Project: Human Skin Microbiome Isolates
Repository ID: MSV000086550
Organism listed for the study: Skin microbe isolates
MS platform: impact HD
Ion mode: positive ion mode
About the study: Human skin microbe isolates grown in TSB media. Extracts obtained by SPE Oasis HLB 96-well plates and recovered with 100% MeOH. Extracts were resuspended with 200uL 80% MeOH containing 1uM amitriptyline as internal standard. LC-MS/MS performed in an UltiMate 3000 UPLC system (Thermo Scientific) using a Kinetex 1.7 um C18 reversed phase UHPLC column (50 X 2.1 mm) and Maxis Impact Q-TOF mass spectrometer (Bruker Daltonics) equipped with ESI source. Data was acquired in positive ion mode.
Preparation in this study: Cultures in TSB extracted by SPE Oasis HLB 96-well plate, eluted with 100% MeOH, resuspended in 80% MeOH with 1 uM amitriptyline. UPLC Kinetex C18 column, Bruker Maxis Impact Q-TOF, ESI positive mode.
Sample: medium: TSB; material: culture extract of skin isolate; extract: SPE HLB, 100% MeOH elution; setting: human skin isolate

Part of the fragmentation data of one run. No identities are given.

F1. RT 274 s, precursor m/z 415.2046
119.0550 / 100, 135.0521 / 17, 107.0530 / 14, 120.0593 / 10,
91.0196 / 4

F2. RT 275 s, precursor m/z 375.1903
358.1866 / 100, 375.1900 / 99, 343.1626 / 69, 359.1894 / 25,
211.0593 / 21, 344.1657 / 18, 319.1251 / 10, 179.0304 / 8,
302.1197 / 7, 360.1884 / 6, 154.9897 / 5, 195.0634 / 5,
345.1622 / 5, 320.1281 / 5, 287.0963 / 4

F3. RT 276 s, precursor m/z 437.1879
437.1867 / 100, 397.1736 / 29, 415.1841 / 8, 398.1742 / 6,
303.1102 / 4, 416.1907 / 3, 227.0557 / 3, 399.1765 / 2,
187.0063 / 2, 304.1067 / 2, 148.9882 / 1, 358.1894 / 1,
172.9311 / 1

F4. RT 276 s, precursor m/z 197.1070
154.0472 / 100, 98.0272 / 57, 124.0818 / 50, 197.1091 / 40,
70.0262 / 39, 169.1099 / 35, 141.1107 / 25, 153.0419 / 22,
120.9990 / 18, 155.0496 / 17, 95.0147 / 14, 149.0327 / 11,
72.0431 / 9, 111.9960 / 9, 124.9884 / 7, 126.0112 / 7,
100.0415 / 6, 148.9818 / 6, 195.0901 / 5, 180.0791 / 5,
136.0245 / 5, 149.0792 / 5, 152.0856 / 5, 134.9692 / 5

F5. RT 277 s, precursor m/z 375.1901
375.1896 / 100, 358.1867 / 94, 343.1633 / 62, 359.1889 / 27,
211.0587 / 22, 344.1654 / 17, 319.1243 / 10, 179.0299 / 8,
302.1214 / 7, 360.1849 / 5, 130.9735 / 5, 212.0621 / 4,
154.9903 / 4

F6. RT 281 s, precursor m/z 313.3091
86.0608 / 100, 296.2801 / 40, 313.3090 / 40, 228.2135 / 15,
211.1837 / 11, 148.9873 / 7, 205.0162 / 6, 109.0691 / 6,
130.9726 / 6, 223.0296 / 6, 229.2185 / 6, 95.0500 / 5,
197.1051 / 5, 87.0631 / 5, 268.0784 / 4, 166.9970 / 4

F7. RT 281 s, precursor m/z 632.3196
202.0262 / 100, 552.3055 / 89, 526.2894 / 85, 632.3221 / 61,
553.3107 / 41, 527.2932 / 39, 373.2424 / 36, 614.3079 / 32,
347.2241 / 24, 528.2983 / 14, 374.2437 / 14, 615.3120 / 13,
203.0318 / 12, 435.2433 / 9, 554.3143 / 8, 348.2279 / 8,
116.0405 / 6, 460.2400 / 6, 570.3058 / 6, 453.2540 / 6,
437.1875 / 6, 156.0144 / 5

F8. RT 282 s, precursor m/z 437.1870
437.1869 / 100, 299.2445 / 61, 300.2501 / 13, 303.1068 / 10,
148.9873 / 7, 268.2500 / 7, 292.0857 / 7, 172.9982 / 5,
183.1258 / 5, 267.0907 / 4, 223.0372 / 4, 109.0684 / 4

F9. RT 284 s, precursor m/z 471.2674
299.2457 / 100, 300.2481 / 30, 154.9853 / 10, 98.9506 / 5,
172.9977 / 5

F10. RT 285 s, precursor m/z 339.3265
86.0608 / 100, 339.3249 / 61, 322.2986 / 46, 237.2043 / 8,
323.3035 / 8, 135.0888 / 8, 121.0713 / 7, 95.0515 / 5,
130.9734 / 5, 266.2344 / 5, 87.0647 / 4, 69.0303 / 4,
97.0683 / 4

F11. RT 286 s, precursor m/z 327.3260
86.0608 / 100, 327.3251 / 76, 310.2985 / 70, 242.2295 / 16,
95.0515 / 9, 311.3027 / 8, 103.0907 / 7, 109.0701 / 7,
137.1044 / 5

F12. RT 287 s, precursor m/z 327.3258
86.0608 / 100, 327.3257 / 65, 310.2974 / 57, 242.2297 / 14,
311.3006 / 10, 95.0513 / 7, 103.0908 / 6, 87.0643 / 5,
109.0700 / 5

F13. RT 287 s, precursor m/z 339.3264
86.0610 / 100, 339.3260 / 68, 322.2979 / 63, 323.2999 / 13,
87.0631 / 11, 93.0360 / 10, 135.0882 / 9, 237.2027 / 9,
69.0303 / 7, 121.0716 / 7, 148.9865 / 7, 166.9979 / 6,
95.0520 / 5, 109.0695 / 5, 219.1983 / 5, 111.0491 / 5,
103.0902 / 5, 139.0864 / 5, 83.0493 / 5, 266.2316 / 5,
199.0708 / 5

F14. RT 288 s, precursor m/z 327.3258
86.0610 / 100, 327.3248 / 53, 310.2983 / 48, 242.2309 / 14,
103.0905 / 8, 87.0635 / 5, 311.2995 / 5, 225.2009 / 5,
109.0688 / 4, 95.0516 / 4

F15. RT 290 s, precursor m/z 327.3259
86.0608 / 100, 327.3255 / 66, 310.2984 / 52, 242.2304 / 12,
103.0897 / 8, 87.0649 / 7, 311.3024 / 6, 95.0513 / 6,
81.0330 / 6, 109.0690 / 5, 69.0308 / 5

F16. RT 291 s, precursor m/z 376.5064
255.2159 / 100, 256.2195 / 18, 374.3178 / 11, 130.9722 / 10,
148.9852 / 10, 223.0296 / 9, 320.2462 / 7, 166.9990 / 4

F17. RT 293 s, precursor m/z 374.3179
255.2159 / 100, 130.9735 / 19, 148.9862 / 16, 256.2191 / 15

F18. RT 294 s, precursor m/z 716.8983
247.0574 / 100, 176.0134 / 53, 433.1317 / 37, 86.0599 / 36,
284.1464 / 31, 318.1023 / 25, 229.1012 / 25, 129.0757 / 21,
258.0905 / 21, 300.1411 / 20, 201.1040 / 19, 148.0157 / 16,
219.0600 / 15, 286.1279 / 14, 415.1218 / 12, 290.1002 / 12,
319.1012 / 11, 231.0614 / 11, 161.0678 / 10, 482.2206 / 10,
434.1357 / 9, 587.2961 / 9, 498.2975 / 9, 422.2690 / 9,
248.0581 / 8, 518.2269 / 8, 199.1584 / 8, 302.0990 / 8,
546.2143 / 8, 417.1432 / 8, 371.1750 / 8, 429.2253 / 7,
432.7590 / 7, 187.1222 / 7, 547.2205 / 7, 178.0101 / 7

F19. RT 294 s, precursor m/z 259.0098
130.9734 / 100, 148.9858 / 71, 166.9985 / 39, 98.9410 / 13,
100.9571 / 10, 112.9586 / 8, 184.9660 / 5, 185.0082 / 5,
223.0290 / 5

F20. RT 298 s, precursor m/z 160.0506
130.0358 / 100, 132.0530 / 20, 143.0453 / 16, 160.0501 / 16,
115.0234 / 12, 118.0353 / 12, 92.9868 / 11, 131.0424 / 10,
117.0239 / 7, 142.0376 / 6, 158.0354 / 5

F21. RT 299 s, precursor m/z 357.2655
133.0319 / 100, 87.0201 / 46, 242.2299 / 43, 116.0031 / 24,
95.0513 / 14, 73.9867 / 12, 243.2361 / 12, 81.0327 / 12,
151.1223 / 12, 88.0043 / 10, 109.0714 / 8, 123.0857 / 8,
98.9743 / 7, 340.2371 / 7, 137.1064 / 6, 134.0332 / 6,
85.0656 / 6, 310.0912 / 6, 207.0294 / 6, 322.2311 / 5,
156.9915 / 5

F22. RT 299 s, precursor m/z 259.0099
130.9722 / 100, 148.9857 / 59, 166.9993 / 26, 112.9605 / 10,
98.9419 / 9, 184.9641 / 6, 134.9707 / 6, 168.9565 / 5,
166.9538 / 4

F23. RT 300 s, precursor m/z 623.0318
540.0039 / 100, 623.0322 / 83, 477.9846 / 35, 558.0146 / 30,
393.9631 / 24, 475.9889 / 22, 455.9825 / 21, 415.9660 / 16,
413.9691 / 15, 331.9430 / 13, 351.9498 / 10, 541.0073 / 9,
289.9297 / 7, 457.9788 / 6, 353.9457 / 5, 269.9223 / 5,
290.9134 / 5, 373.9554 / 5, 291.9269 / 5, 329.9484 / 5,
125.9622 / 4

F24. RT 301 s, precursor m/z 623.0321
540.0042 / 100, 623.0318 / 85, 477.9850 / 40, 558.0150 / 36,
475.9898 / 24, 393.9634 / 22, 455.9824 / 19, 413.9691 / 14,
415.9655 / 12, 331.9434 / 12, 541.0076 / 9, 351.9497 / 8,
289.9303 / 7, 457.9782 / 7, 329.9467 / 6, 353.9455 / 5,
395.9579 / 5, 291.9262 / 4, 287.9325 / 4, 269.9211 / 4,
478.9825 / 4, 373.9545 / 4

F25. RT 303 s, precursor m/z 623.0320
540.0042 / 100, 623.0322 / 83, 477.9851 / 36, 558.0146 / 36,
475.9899 / 25, 393.9630 / 23, 455.9825 / 22, 415.9651 / 15,
413.9710 / 15, 331.9428 / 13, 541.0063 / 9, 351.9514 / 9,
289.9306 / 7, 457.9791 / 7, 269.9219 / 6, 290.9144 / 6,
333.9392 / 5, 353.9449 / 5, 287.9352 / 4, 291.9263 / 4,
329.9463 / 4

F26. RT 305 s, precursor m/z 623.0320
540.0041 / 100, 623.0307 / 77, 477.9850 / 37, 558.0152 / 35,
393.9632 / 26, 475.9886 / 23, 455.9834 / 20, 413.9696 / 17,
415.9665 / 16, 331.9427 / 14, 541.0060 / 10, 351.9504 / 9,
289.9292 / 8, 457.9799 / 6, 373.9545 / 6, 287.9326 / 5,
353.9472 / 5, 269.9229 / 5, 333.9399 / 5, 290.9131 / 5,
291.9261 / 4, 395.9607 / 4, 329.9486 / 4

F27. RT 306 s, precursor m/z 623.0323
540.0036 / 100, 623.0319 / 82, 477.9845 / 41, 558.0151 / 33,
393.9632 / 26, 475.9902 / 24, 455.9821 / 21, 413.9698 / 17,
415.9653 / 16, 331.9429 / 12, 351.9506 / 10, 541.0055 / 8,
289.9304 / 7, 457.9788 / 7, 353.9457 / 5, 291.9255 / 5,
395.9594 / 5, 287.9330 / 5, 373.9562 / 5, 125.9622 / 5,
269.9220 / 4, 290.9135 / 4

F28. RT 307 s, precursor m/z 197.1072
154.0481 / 100, 98.0264 / 50, 124.0818 / 47, 70.0261 / 43,
197.1073 / 28, 169.1089 / 20, 141.1109 / 19, 72.0417 / 13,
153.0390 / 12, 100.0425 / 12, 111.9980 / 8, 152.0815 / 8,
98.9427 / 7, 125.0401 / 5

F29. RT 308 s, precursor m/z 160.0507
130.0362 / 100, 160.0503 / 52, 143.0460 / 36, 115.0235 / 25,
132.0522 / 21, 117.0278 / 13, 131.0425 / 12, 142.0384 / 10,
121.0335 / 8, 131.0199 / 6, 111.9958 / 5

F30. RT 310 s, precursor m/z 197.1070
154.0475 / 100, 98.0262 / 58, 70.0259 / 50, 124.0819 / 44,
197.1086 / 42, 153.0406 / 25, 169.1106 / 17, 141.1106 / 17,
72.0415 / 16, 100.0409 / 11, 180.0778 / 7, 130.9722 / 7,
109.0533 / 6, 155.0521 / 6, 105.0363 / 6, 195.0901 / 5,
127.0576 / 5, 69.0182 / 5, 125.0457 / 5

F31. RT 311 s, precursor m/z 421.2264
421.2229 / 100, 130.9727 / 66, 146.9553 / 65, 419.1750 / 64,
321.1341 / 49, 221.0368 / 45, 166.9958 / 28, 148.9855 / 19,
415.9655 / 15, 205.0179 / 13, 112.9591 / 13, 322.1411 / 12,
211.1267 / 11, 98.9404 / 11, 393.9598 / 11, 100.9565 / 11,
319.0774 / 9, 329.9533 / 8, 203.0238 / 8

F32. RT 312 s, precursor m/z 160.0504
130.0361 / 100, 160.0499 / 42, 143.0454 / 37, 132.0527 / 20,
131.0401 / 18, 117.0253 / 14, 115.0229 / 12, 92.9853 / 8,
144.0276 / 6, 103.0212 / 5, 131.0179 / 5

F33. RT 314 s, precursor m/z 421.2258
130.9717 / 100, 421.2242 / 97, 321.1327 / 90, 148.9857 / 84,
419.1764 / 66, 166.9987 / 64, 146.9545 / 44, 221.0355 / 44,
98.9427 / 28, 118.9707 / 23, 203.0184 / 20, 84.0436 / 19,
131.9743 / 17, 331.9468 / 16, 393.9608 / 15, 140.0410 / 14,
416.9491 / 14, 155.0592 / 13, 415.9646 / 13

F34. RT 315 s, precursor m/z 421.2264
148.9861 / 100, 130.9712 / 78, 362.2542 / 62, 321.1299 / 24,
393.9701 / 23, 149.9868 / 21, 419.2740 / 19, 166.9992 / 16,
237.0966 / 16, 363.2614 / 16

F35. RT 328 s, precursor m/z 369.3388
145.1060 / 100, 86.0611 / 48, 128.0770 / 46, 327.3257 / 8,
310.2970 / 8, 369.3406 / 7, 130.9732 / 7, 146.1073 / 5,
328.3280 / 5, 129.0798 / 5, 166.9991 / 4

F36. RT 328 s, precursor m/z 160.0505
130.0362 / 100, 160.0504 / 31, 132.0517 / 31, 115.0216 / 24,
143.0473 / 21, 142.0368 / 12, 117.0277 / 9, 131.0411 / 9,
105.0361 / 7, 111.9963 / 5

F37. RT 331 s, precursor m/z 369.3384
145.1064 / 100, 128.0776 / 55, 86.0605 / 31, 146.1094 / 14,
310.3012 / 9, 109.0701 / 9, 72.0046 / 8, 369.3351 / 7,
129.0847 / 6, 148.9867 / 5, 328.3354 / 5

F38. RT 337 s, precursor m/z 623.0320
540.0032 / 100, 623.0314 / 86, 477.9852 / 38, 558.0157 / 36,
393.9631 / 26, 475.9889 / 24, 455.9826 / 23, 413.9695 / 16,
415.9670 / 16, 331.9431 / 14, 541.0064 / 9, 351.9502 / 8,
289.9298 / 8, 457.9785 / 6, 373.9565 / 6, 290.9136 / 5,
269.9224 / 5, 291.9241 / 5, 125.9624 / 5, 353.9451 / 5,
333.9408 / 4, 478.9853 / 4, 311.9352 / 4, 395.9583 / 4

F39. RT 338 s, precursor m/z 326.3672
326.3679 / 100, 186.2001 / 18, 187.2052 / 3, 184.1821 / 2,
223.0378 / 1

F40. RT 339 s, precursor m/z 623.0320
540.0033 / 100, 623.0315 / 80, 477.9857 / 38, 558.0144 / 33,
393.9628 / 22, 475.9902 / 21, 455.9825 / 20, 413.9694 / 16,
331.9431 / 13, 415.9659 / 13, 541.0052 / 11, 351.9507 / 10,
289.9297 / 8, 457.9793 / 7, 269.9220 / 6, 290.9143 / 5,
329.9459 / 5, 287.9350 / 5, 373.9540 / 5
